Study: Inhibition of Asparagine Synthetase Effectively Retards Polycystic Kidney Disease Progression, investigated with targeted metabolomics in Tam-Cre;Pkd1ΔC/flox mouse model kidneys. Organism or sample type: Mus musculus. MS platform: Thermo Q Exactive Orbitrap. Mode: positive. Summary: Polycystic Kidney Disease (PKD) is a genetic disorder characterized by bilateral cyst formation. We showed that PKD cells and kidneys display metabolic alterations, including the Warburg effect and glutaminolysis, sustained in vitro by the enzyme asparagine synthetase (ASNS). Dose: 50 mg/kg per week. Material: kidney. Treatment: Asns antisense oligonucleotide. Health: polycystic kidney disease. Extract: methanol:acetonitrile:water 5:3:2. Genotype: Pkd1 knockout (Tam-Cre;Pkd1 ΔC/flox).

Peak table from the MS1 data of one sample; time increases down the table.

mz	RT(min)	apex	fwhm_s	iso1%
159.969	0.02	1.3e6	8	-
154.990	0.02	1.3e6	3	-
87.004	0.02	7.6e5	8	-
131.974	0.02	6.5e5	5	-
77.999	0.02	6.4e5	1	-
98.014	0.02	5.4e5	10	-
172.956	0.02	5.1e5	4	-
88.509	0.02	4.5e5	3	-
109.023	0.02	2.4e5	8	-
287.889	0.02	2.2e5	5	-
139.963	0.02	2.0e5	7	-
201.991	0.02	8.0e4	6	-
125.536	0.02	5.3e4	1	-
138.980	0.02	5.0e4	4	-
129.979	0.02	4.7e4	6	-
68.993	0.03	2.8e5	3	-
127.039	0.03	1.9e5	36	-
138.480	0.03	1.2e5	4	-
158.003	0.05	4.9e5	2	-
181.996	0.05	5.2e4	2	-
112.520	0.05	6.3e4	2	-
184.986	0.06	6.2e5	2	-
118.528	0.06	6.1e5	10	-
180.990	0.06	1.9e5	9	-
111.969	0.06	1.5e5	7	-
200.000	0.06	1.0e5	10	-
160.964	0.06	7.6e4	7	-
99.014	0.06	1.1e6	9	-
89.008	0.06	2.1e5	12	-
90.007	0.06	1.5e5	7	-
101.012	0.07	6.2e4	5	-
98.016	0.07	5.8e4	6	-
113.029	0.07	5.1e4	2	-
90.526	0.07	1.0e6	4	-
184.986	0.07	5.9e5	23	-
88.509	0.07	4.0e5	6	-
68.993	0.07	3.0e5	4	-
282.910	0.07	1.2e5	16	-
154.990	0.08	1.2e6	7	5
112.528	0.08	5.0e5	6	-
172.956	0.08	4.0e5	9	-
115.964	0.08	2.4e5	35	-
241.884	0.08	7.9e4	15	-
328.915	0.08	5.0e4	3	-
77.999	0.08	5.7e5	8	-
90.507	0.09	5.2e5	4	-
97.515	0.09	7.5e5	6	-
181.996	0.10	4.8e4	12	-
100.510	0.11	9.6e5	1	-
112.528	0.11	3.4e5	2	-
119.029	0.12	6.2e4	4	-
100.014	0.13	1.8e5	29	-
101.012	0.13	6.4e4	8	-
112.520	0.14	6.7e4	6	-
112.528	0.14	3.1e5	21	-
112.520	0.18	5.7e4	4	-
99.014	0.24	4.1e5	5	-
101.012	0.26	5.5e4	4	-
101.012	0.32	5.4e4	2	-
99.014	0.36	3.0e5	1	-
182.985	0.37	1.0e6	16	-
101.012	0.37	5.7e4	3	-
112.520	0.37	5.7e4	6	-
101.012	0.40	5.1e4	5	-
110.020	0.41	1.2e6	4	-
99.014	0.43	3.4e5	2	-
158.003	0.43	5.0e5	30	-
101.012	0.48	5.2e4	4	-
254.949	0.49	7.5e4	24	-
99.014	0.50	3.0e5	2	-
199.988	0.50	3.0e5	26	-
236.939	0.50	1.6e5	22	-
114.972	0.51	1.7e5	25	-
105.520	0.52	7.8e4	13	-
111.020	0.54	1.2e6	1	-
99.014	0.54	2.9e5	4	-
148.977	0.54	2.5e5	26	-
149.956	0.55	1.6e5	22	-
204.967	0.55	9.9e4	23	-
186.993	0.55	9.0e4	22	-
266.884	0.55	4.9e4	11	-
171.993	0.55	3.8e5	25	-
275.889	0.55	8.8e4	23	-
176.972	0.56	5.3e5	26	-
303.884	0.56	1.6e5	23	-
159.965	0.56	8.9e4	24	-
130.967	0.56	2.4e5	26	-
159.962	0.56	6.0e4	23	-
227.983	0.57	4.9e4	26	-
83.038	0.57	5.7e5	1	-
74.032	0.57	1.2e5	1	-
168.779	0.57	6.3e4	1	-
112.520	0.57	5.6e4	6	-
184.986	0.58	4.7e5	10	-
168.444	0.58	2.4e5	2	23
227.944	0.58	7.0e4	2	-
111.020	0.59	1.2e6	4	-
251.160	0.59	1.2e5	2	-
65.073	0.59	9.1e4	2	-
292.376	0.59	7.7e4	9	-
228.614	0.59	7.5e4	2	-
126.595	0.59	5.0e4	2	-
139.098	0.59	4.9e4	2	-
149.597	0.59	2.7e5	2	-
215.103	0.59	2.5e5	2	-
74.033	0.59	1.8e5	2	-
252.163	0.59	1.2e5	2	-
112.112	0.59	7.7e4	2	-
100.513	0.59	6.4e4	10	-
248.160	0.59	5.2e4	2	-
408.689	0.59	4.9e4	2	-
90.526	0.60	1.4e6	31	-
102.553	0.60	8.2e5	2	-
74.531	0.60	7.8e5	1	-
74.032	0.60	5.7e5	2	-
112.087	0.60	5.4e5	3	5
204.585	0.60	3.1e5	1	22
250.960	0.60	1.4e5	2	-
129.139	0.60	1.2e5	2	-
170.041	0.60	1.0e5	2	-
103.053	0.60	9.9e4	2	-
109.579	0.60	7.5e4	1	-
95.546	0.60	6.9e4	1	-
97.055	0.60	5.5e4	2	-
242.623	0.60	4.8e4	2	-
309.166	0.60	1.3e6	1	10
83.039	0.60	1.3e6	2	-
95.044	0.60	9.6e5	2	-
110.009	0.60	9.4e5	2	11
123.040	0.60	8.9e5	2	12
298.097	0.60	8.8e5	1	11
123.594	0.60	8.7e5	2	-
96.553	0.60	8.4e5	2	-
212.103	0.60	8.0e5	2	10
94.546	0.60	6.6e5	2	-
114.061	0.60	6.5e5	1	-
152.036	0.60	5.1e5	2	7
94.547	0.60	4.5e5	2	-
130.086	0.60	3.8e5	1	-
133.097	0.60	3.2e5	1	-
89.545	0.60	2.8e5	2	-
163.084	0.60	2.8e5	1	-
242.000	0.60	2.7e5	1	23
146.081	0.60	2.4e5	1	-
314.104	0.60	2.3e5	1	20
325.161	0.60	2.3e5	1	-
100.025	0.60	2.3e5	2	-
163.108	0.60	2.3e5	1	-
158.003	0.60	2.3e5	2	-
399.144	0.60	2.2e5	1	-
200.076	0.60	2.1e5	1	-
129.020	0.60	2.1e5	2	-
227.114	0.60	2.1e5	2	-
72.028	0.60	2.0e5	2	-
265.016	0.60	2.0e5	1	-
169.046	0.60	1.9e5	2	-
229.155	0.60	1.9e5	2	-
84.038	0.60	1.7e5	2	-
198.087	0.60	1.7e5	1	-
121.570	0.60	1.7e5	2	-
92.040	0.60	1.6e5	2	-
355.074	0.60	1.5e5	1	-
82.014	0.60	1.4e5	2	-
141.051	0.60	1.4e5	2	-
257.124	0.60	1.3e5	2	-
97.552	0.60	1.2e5	1	-
203.223	0.60	1.2e5	2	-
244.947	0.60	1.1e5	2	-
71.529	0.60	1.1e5	2	-
285.156	0.60	9.7e4	1	-
168.051	0.60	9.4e4	2	-
110.542	0.60	9.2e4	1	-
103.552	0.60	9.0e4	2	-
97.053	0.60	8.6e4	1	-
115.087	0.60	7.9e4	1	-
124.096	0.60	7.7e4	2	-
85.045	0.60	6.9e4	2	-
176.013	0.60	6.8e4	1	-
149.953	0.60	6.3e4	1	-
202.629	0.60	6.2e4	1	-
190.979	0.60	5.2e4	2	-
126.103	0.61	9.0e5	2	6
170.092	0.61	6.0e5	3	-
241.130	0.61	4.3e5	2	-
72.081	0.61	3.0e5	2	-
91.542	0.61	2.5e5	3	-
174.118	0.61	2.3e5	5	-
246.108	0.61	1.4e5	1	-
161.128	0.61	1.0e5	2	-
255.939	0.61	8.2e4	2	-
168.077	0.61	6.3e4	1	-
89.107	0.61	2.6e5	2	-
319.161	0.61	2.4e5	3	-
245.186	0.61	7.5e4	2	-
272.944	0.62	8.5e5	1	-
288.918	0.62	6.2e5	1	-
204.957	0.62	6.0e5	1	-
340.932	0.62	4.4e5	1	-
408.919	0.62	4.1e5	1	-
356.906	0.62	3.4e5	1	-
178.059	0.62	3.2e5	2	-
424.893	0.62	3.2e5	1	-
492.881	0.62	2.7e5	1	-
476.907	0.62	2.5e5	1	-
560.868	0.62	1.9e5	1	-
628.856	0.62	1.8e5	1	-
158.165	0.62	1.7e5	2	-
169.095	0.62	1.7e5	2	-
544.894	0.62	1.6e5	1	-
576.843	0.62	1.6e5	1	-
712.818	0.62	1.4e5	2	-
372.880	0.62	1.4e5	2	-
696.843	0.62	1.4e5	1	-
263.111	0.62	1.1e5	1	-
290.916	0.62	1.1e5	1	-
331.148	0.62	9.9e4	1	-
320.868	0.62	9.7e4	2	-
140.068	0.62	7.4e4	2	-
355.155	0.62	5.5e5	2	-
156.042	0.62	2.6e5	2	-
200.041	0.62	2.4e5	2	-
304.893	0.62	1.6e5	1	-
440.868	0.62	1.6e5	1	-
828.806	0.62	1.6e5	1	-
644.830	0.62	1.5e5	1	-
508.855	0.62	1.4e5	1	-
298.187	0.62	1.3e5	2	-
660.805	0.62	1.0e5	1	-
592.818	0.62	7.7e4	1	-
135.003	0.62	7.7e4	2	-
193.131	0.62	6.2e4	1	-
188.176	0.62	1.2e6	2	12
566.889	0.62	1.1e6	2	9
634.876	0.62	8.4e5	2	10
786.825	0.62	8.1e5	2	14
702.864	0.62	5.6e5	2	-
938.774	0.62	4.6e5	2	23
768.805	0.62	3.5e5	2	44
692.831	0.62	3.5e5	1	-
658.837	0.62	3.5e5	2	-
726.825	0.62	3.1e5	1	49
770.851	0.62	3.0e5	2	-
246.181	0.62	3.0e5	2	-
922.800	0.62	2.7e5	1	-
760.818	0.62	2.3e5	1	41
838.839	0.62	2.1e5	2	-
205.155	0.62	2.0e5	2	-
794.812	0.62	2.0e5	1	-
862.800	0.62	1.8e5	1	-
752.831	0.62	1.5e5	1	-
946.761	0.62	1.2e5	1	-
906.826	0.62	1.1e5	1	-
268.163	0.62	8.3e4	1	-
177.061	0.62	8.0e4	1	-
294.939	0.63	1.4e6	2	5
498.901	0.63	1.4e6	2	9
802.799	0.63	1.3e6	2	19
718.838	0.63	1.3e6	2	13
886.760	0.63	9.4e5	2	24
870.786	0.63	8.7e5	2	21
784.779	0.63	6.1e5	1	40
708.805	0.63	6.0e5	2	52
854.812	0.63	5.6e5	2	17
742.799	0.63	5.5e5	2	-
700.818	0.63	5.2e5	2	48
776.792	0.63	4.8e5	2	56
954.748	0.63	4.7e5	2	31
810.786	0.63	4.3e5	1	45
970.722	0.63	3.9e5	1	-
860.754	0.63	3.7e5	1	59
852.767	0.63	3.6e5	2	49
640.817	0.63	3.6e5	2	36
632.830	0.63	3.3e5	1	35
844.779	0.63	3.1e5	2	41
836.792	0.63	3.0e5	1	-
920.754	0.63	2.8e5	1	40
912.767	0.63	2.6e5	1	-
624.843	0.63	2.2e5	1	-
936.728	0.63	2.1e5	1	83
216.015	0.63	2.0e5	2	-
878.773	0.63	2.0e5	1	75
176.936	0.63	2.0e5	2	-
775.746	0.63	1.8e5	1	-
365.193	0.63	1.7e5	2	-
684.844	0.63	1.6e5	2	-
743.300	0.63	1.6e5	1	-
904.780	0.63	1.5e5	1	-
811.287	0.63	1.5e5	2	132
219.083	0.63	1.4e5	2	-
207.051	0.63	1.4e5	2	-
74.092	0.63	1.3e5	1	-
735.313	0.63	1.3e5	1	-
381.167	0.63	1.2e5	2	-
66.538	0.63	1.2e5	1	-
819.275	0.63	1.2e5	1	-
675.313	0.63	1.1e5	1	-
769.307	0.63	1.0e5	1	148
284.137	0.63	9.7e4	1	-
81.646	0.63	9.3e4	1	-
195.063	0.63	9.1e4	2	-
209.078	0.63	8.4e4	2	-
351.989	0.63	7.2e4	1	-
590.850	0.63	5.6e4	1	-
698.772	0.63	1.3e6	1	23
441.188	0.63	1.3e6	2	23
766.759	0.63	1.2e6	1	28
834.747	0.63	1.1e6	1	29
494.810	0.63	1.1e6	1	-
630.785	0.63	1.1e6	1	10
562.797	0.63	8.8e5	1	-
426.822	0.63	8.1e5	1	-
902.735	0.63	7.1e5	1	36
758.773	0.63	6.5e5	1	53
716.792	0.63	5.8e5	2	56
724.779	0.63	5.4e5	1	56
782.734	0.63	5.3e5	1	-
714.746	0.63	5.2e5	1	-
674.811	0.63	5.0e5	1	39
850.721	0.63	4.9e5	1	-
792.766	0.63	4.8e5	1	69
918.708	0.63	4.6e5	1	-
192.910	0.63	4.6e5	2	-
732.766	0.63	4.6e5	1	-
690.785	0.63	4.3e5	1	71
265.112	0.63	4.0e5	2	-
358.835	0.63	3.9e5	2	-
800.753	0.63	3.7e5	1	76
344.859	0.63	3.7e5	1	-
826.760	0.63	3.6e5	2	68
808.740	0.63	3.3e5	1	-
648.804	0.63	3.3e5	1	63
868.740	0.63	3.1e5	1	-
496.807	0.63	3.0e5	1	-
962.735	0.63	2.8e5	1	55
894.747	0.63	2.7e5	1	72
656.791	0.63	2.6e5	1	-
928.741	0.63	2.4e5	1	-
852.720	0.63	2.3e5	1	-
428.820	0.63	2.2e5	1	-
784.732	0.63	2.1e5	1	-
357.250	0.63	2.1e5	1	-
798.708	0.63	2.1e5	1	-
740.753	0.63	2.0e5	1	-
108.949	0.63	2.0e5	2	-
657.791	0.63	1.9e5	1	-
706.759	0.63	1.8e5	1	-
292.845	0.63	1.7e5	1	-
911.721	0.63	1.7e5	1	-
622.798	0.63	1.7e5	1	-
86.909	0.63	1.5e5	2	-
648.757	0.63	1.5e5	1	-
208.884	0.63	1.5e5	1	-
934.683	0.63	1.5e5	1	-
777.294	0.63	1.5e5	1	-
197.101	0.63	1.4e5	2	-
179.128	0.63	1.3e5	2	-
853.268	0.63	1.2e5	1	142
235.057	0.63	1.1e5	2	-
667.326	0.63	8.9e4	1	-
725.281	0.63	8.7e4	1	-
206.886	0.64	8.4e5	2	-
290.847	0.64	5.3e5	1	-
646.759	0.64	4.4e5	1	-
309.125	0.64	4.1e5	2	22
84.911	0.64	3.3e5	2	-
578.771	0.64	2.9e5	1	-
510.784	0.64	2.7e5	1	-
564.795	0.64	2.5e5	1	-
213.075	0.64	1.4e5	1	-
150.977	0.64	8.4e4	2	-
122.058	0.64	7.0e4	2	-
106.086	0.64	3.5e5	1	-
411.114	0.64	3.1e5	1	-
247.165	0.64	2.7e5	1	-
172.095	0.64	2.4e5	2	-
122.081	0.64	2.0e5	2	-
203.053	0.65	1.0e6	1	-
150.112	0.65	5.5e5	1	-
179.982	0.65	5.3e5	1	-
273.119	0.65	4.9e5	1	-
219.026	0.65	4.4e5	1	-
185.128	0.65	1.7e5	1	-
552.104	0.65	1.2e6	1	-
684.192	0.65	1.0e6	1	-
262.140	0.65	1.0e6	1	-
495.148	0.65	9.7e5	1	-
389.132	0.65	9.4e5	2	-
203.150	0.65	9.3e5	1	-
219.134	0.65	9.0e5	1	-
421.111	0.65	6.0e5	1	-
620.163	0.65	5.5e5	1	-
268.103	0.65	5.4e5	1	-
546.126	0.65	4.4e5	1	-
210.134	0.65	3.4e5	1	-
281.089	0.65	3.3e5	2	-
165.976	0.65	3.2e5	1	-
414.038	0.65	2.9e5	1	-
195.003	0.65	2.4e5	2	-
511.096	0.65	2.0e5	2	-
233.150	0.65	1.9e5	1	-
